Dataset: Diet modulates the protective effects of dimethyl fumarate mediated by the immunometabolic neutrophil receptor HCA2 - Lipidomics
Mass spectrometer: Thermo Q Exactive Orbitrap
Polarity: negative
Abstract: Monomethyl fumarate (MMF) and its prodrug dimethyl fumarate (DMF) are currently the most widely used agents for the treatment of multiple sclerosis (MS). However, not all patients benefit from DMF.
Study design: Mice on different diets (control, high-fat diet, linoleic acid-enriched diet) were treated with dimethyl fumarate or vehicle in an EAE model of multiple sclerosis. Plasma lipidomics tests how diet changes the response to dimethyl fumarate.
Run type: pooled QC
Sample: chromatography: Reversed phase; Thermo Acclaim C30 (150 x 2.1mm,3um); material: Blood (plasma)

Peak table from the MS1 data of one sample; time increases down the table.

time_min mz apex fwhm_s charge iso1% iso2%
11.37 2024.1049 2.0e5 15 1 114 63
11.37 1116.5606 1.8e5 18 1 56 -
11.37 1649.1576 1.7e5 8 - - -
11.37 1051.5433 1.6e5 18 1 67 -
11.37 1096.5258 1.6e5 17 - - -
11.37 983.5561 1.5e5 19 - - -
11.37 957.5404 1.5e5 16 1 79 -
11.37 827.5651 1.5e5 28 - - -
11.37 2092.0926 1.2e5 16 1 106 72
11.37 970.5048 1.1e5 10 - - -
11.37 1879.1082 1.0e5 10 1 76 -
11.37 1265.5653 9.5e4 34 - - -
11.37 1912.1252 9.3e4 10 - - -
11.37 1946.0889 9.2e4 15 - - -
11.37 1971.1441 9.2e4 10 - - -
11.42 842.5934 2.5e5 15 1 56 -
11.42 1024.5273 2.2e5 18 - - -
11.42 902.5549 1.4e5 12 1 55 -
11.42 1594.1441 1.1e5 10 - - -
11.42 1164.5159 9.1e4 18 - - -
11.42 2161.0885 8.9e4 16 - - -
11.42 1973.1134 7.5e4 12 - - -
11.42 921.6321 6.1e4 14 - - -
11.42 1018.5349 5.8e4 18 - - -
11.46 1180.4851 1.4e5 19 1 60 40
11.46 1113.5009 1.1e5 19 1 62 -
11.46 1046.5124 1.0e5 17 - - -
11.46 1248.4751 8.8e4 20 1 69 -
11.46 686.4271 8.3e4 15 - - -
11.46 658.3949 7.8e4 15 - - -
11.46 1316.4597 7.5e4 13 1 54 -
11.46 793.6248 5.1e4 9 - - -
11.49 892.6091 2.1e5 18 1 58 -
11.49 1092.5135 1.6e5 18 1 56 -
11.49 1012.5162 1.3e5 13 1 49 -
11.49 1160.5029 1.2e5 15 1 56 -
11.49 1232.4981 5.6e4 13 - - -
11.49 815.6344 5.2e4 8 - - -
11.49 941.5550 4.2e4 16 - - -
11.49 960.5998 3.8e4 8 - - -
11.53 1498.9032 3.6e5 13 1 89 47
11.53 1306.5055 2.7e5 18 1 61 24
11.53 944.5275 1.7e5 13 1 54 -
11.53 990.5730 1.7e5 30 - - -
11.53 1184.5481 1.2e5 18 1 59 -
11.53 1025.5327 1.2e5 18 1 103 -
11.53 483.7982 1.1e5 12 - - -
11.53 1252.5348 1.0e5 16 - - -
11.53 1228.4891 9.5e4 15 1 56 -
11.53 469.7824 9.4e4 12 - - -
11.53 1510.4704 7.7e4 10 1 63 -
11.53 1618.9457 7.3e4 12 1 78 -
11.53 1255.5072 6.8e4 45 - - -
11.53 1080.5011 6.4e4 8 1 56 -
11.53 1388.5132 6.3e4 13 - - -
11.53 1364.4667 5.5e4 8 - - -
11.53 1321.5281 5.2e4 11 - - -
11.53 1148.4840 4.8e4 13 - - -
11.53 1578.4584 4.8e4 10 - - -
11.53 1330.4855 3.1e4 10 - - -
11.57 1374.4929 1.7e5 18 1 58 -
11.57 1442.4833 1.1e5 15 1 69 -
11.57 789.6162 1.0e5 14 1 58 -
11.57 1058.5601 1.0e5 37 1 62 -
11.57 1187.5184 7.8e4 15 - - -
11.57 1296.4781 7.4e4 20 - - -
11.57 1126.5467 7.1e4 31 1 61 -
11.57 936.5956 4.7e4 10 1 57 -
11.57 1323.4934 4.7e4 8 - - -
11.57 656.8876 4.6e4 10 - - -
11.57 1456.5006 4.2e4 10 - - -
11.57 2228.0701 3.3e4 8 1 152 -
11.60 1440.8606 3.3e5 17 1 77 37
11.60 762.5678 1.6e5 19 1 40 -
11.60 792.5804 1.3e5 17 1 54 -
11.60 1082.4784 1.1e5 8 - - -
11.60 879.6632 1.0e5 14 - - -
11.60 908.5986 1.0e5 14 1 52 -
11.60 1150.4699 6.0e4 14 - - -
11.60 1528.1356 5.9e4 8 - - -
11.60 1218.4558 5.1e4 8 - - -
11.60 1508.8458 4.8e4 10 1 94 -
11.63 946.5036 2.1e5 15 1 45 -
11.63 498.7855 1.6e5 12 - - -
11.63 512.8009 1.5e5 12 - - -
11.63 428.0704 1.1e5 12 - - -
11.63 352.8543 1.1e5 12 - - -
11.63 366.8698 7.6e4 12 - - -
11.63 500.7858 7.0e4 12 - - -
11.63 780.5935 6.1e4 15 - - -
11.63 514.8011 5.0e4 12 - - -
11.66 878.5167 2.7e5 15 1 45 53
11.66 750.5465 2.4e5 13 1 46 -
11.66 1014.4909 1.3e5 15 1 56 -
11.66 760.5506 6.1e4 25 - - -
11.69 906.6251 3.6e5 14 1 58 -
11.69 1666.2030 2.0e5 12 1 104 -
11.69 1734.1895 2.0e5 15 1 90 -
11.69 1802.1791 1.6e5 15 1 102 -
11.69 1870.1672 1.3e5 15 1 104 -
11.69 814.5995 1.3e5 19 1 48 -
11.69 1098.5869 1.1e5 17 1 60 -
11.69 1094.5187 1.0e5 28 1 59 -
11.69 1938.1543 1.0e5 15 1 88 -
11.69 1162.5074 9.5e4 25 - - -
11.69 1142.5208 9.2e4 15 1 59 71
11.69 934.6191 8.5e4 11 - - -
11.69 890.5878 7.4e4 24 - - -
11.69 2074.1224 6.8e4 15 1 92 -
11.69 1492.4956 5.1e4 20 - - -
11.73 1220.5463 3.6e5 17 1 62 24
11.73 788.5831 2.3e5 15 1 42 -
11.73 1288.5342 2.2e5 19 1 64 32
11.73 1716.2210 2.0e5 10 1 113 59
11.73 894.6240 1.9e5 15 1 65 -
11.73 1642.2018 1.8e5 15 1 97 50
11.73 870.5804 1.7e5 15 1 54 -
11.73 1784.2080 1.7e5 10 1 116 69
11.73 1472.8846 1.6e5 13 1 89 -
11.73 1846.1623 1.4e5 17 1 89 49
11.73 1778.1747 1.4e5 17 1 100 51
11.73 1356.5226 1.4e5 20 1 55 -
11.73 962.6115 1.3e5 15 1 48 -
11.73 1852.1943 1.3e5 13 1 103 78
11.73 1006.5543 1.2e5 17 1 59 100
11.73 938.5676 1.2e5 15 1 71 78
11.73 897.5994 1.1e5 15 - - -
11.73 1030.5995 1.0e5 17 - - -
11.73 1074.5399 9.9e4 17 1 70 89
11.73 1920.1787 9.8e4 10 1 111 91
11.73 1424.5104 8.7e4 22 1 58 -
11.73 1988.1672 8.5e4 10 1 128 -
11.73 1138.5154 8.4e4 20 1 65 -
11.73 1166.5763 8.4e4 15 1 66 -
11.73 2168.1208 7.5e4 13 1 117 -
11.73 1033.5747 7.3e4 15 - - -
11.73 1234.5650 6.8e4 15 - - -
11.73 1169.5466 6.7e4 17 - - -
11.73 965.5878 6.5e4 15 - - -
11.73 2006.1364 6.3e4 15 1 139 -
11.73 1230.4949 6.2e4 27 1 62 -
11.73 1212.5153 5.5e4 31 - - -
11.73 2023.1305 5.4e4 19 - - -
11.73 1210.5049 5.2e4 18 - - -
11.73 1302.5537 5.0e4 19 - - -
11.73 1931.1352 4.9e4 22 - - -
11.73 1158.5336 4.5e4 28 - - -
11.73 2142.1132 4.5e4 15 1 107 -
11.73 1207.5059 4.5e4 27 - - -
11.78 1692.2184 3.9e5 13 1 114 67
11.78 864.6139 3.7e5 18 1 57 -
11.78 1736.2016 3.3e5 15 1 95 52
11.78 1896.1780 2.7e5 15 1 112 73
11.78 1872.1760 2.6e5 15 1 92 51
11.78 886.5813 2.4e5 19 1 43 -
11.78 846.5802 2.1e5 18 - - -
11.78 758.5724 2.0e5 19 1 46 -
11.78 1964.1645 1.8e5 15 1 111 76
11.78 1710.1894 1.8e5 17 1 91 54
11.78 914.5678 1.5e5 25 - - -
11.78 2032.1519 1.4e5 15 1 107 71
11.78 954.5687 1.2e5 20 1 58 -
11.78 873.6035 1.2e5 22 1 55 -
11.78 1074.5908 1.1e5 27 1 67 -
11.78 1914.1516 1.1e5 17 1 91 63
11.78 2100.1409 9.9e4 13 1 120 87
11.78 1070.5281 9.3e4 24 1 60 -
11.78 900.6358 9.1e4 17 - - -
11.78 1101.5609 8.7e4 15 - - -
11.78 1982.1403 8.6e4 19 1 87 60
11.78 984.5582 8.3e4 22 - - -
11.78 941.5893 7.9e4 19 1 56 -
11.78 1002.5397 7.5e4 18 - - -
11.78 1863.1475 6.5e4 11 - - -
11.78 2050.1260 6.5e4 15 1 100 -
11.78 1090.5445 6.3e4 24 1 77 -
11.78 2236.1168 6.3e4 13 - - -
11.78 2056.1514 6.0e4 10 1 118 -
11.78 1322.4924 5.9e4 30 1 88 -
11.78 2118.1170 5.7e4 20 1 84 -
11.78 2091.1239 4.9e4 15 - - -
11.78 1913.1589 4.8e4 10 - - -
11.78 1955.1441 4.8e4 13 - - -
11.78 2136.0977 4.8e4 13 - - -
11.78 1280.4996 4.7e4 24 - - -
11.78 1766.1777 4.7e4 12 - - -
11.78 2212.1134 4.5e4 24 1 121 -
11.83 842.5347 2.8e5 11 1 49 -
11.83 1050.5430 1.7e5 25 - - -
11.83 982.5558 1.7e5 24 - - -
11.83 938.6130 1.5e5 24 1 52 -
11.83 841.6474 1.5e5 14 1 63 -
11.83 871.6277 1.4e5 15 - - -
11.83 1077.5624 1.2e5 27 1 76 -
11.83 910.5207 1.2e5 12 1 45 -
11.83 1006.6018 1.1e5 27 1 65 -
11.83 1186.5183 1.1e5 29 - - -
11.83 848.5822 1.0e5 18 - - -
11.83 1022.5557 9.9e4 22 1 57 -
11.83 1009.5770 9.9e4 24 1 73 -
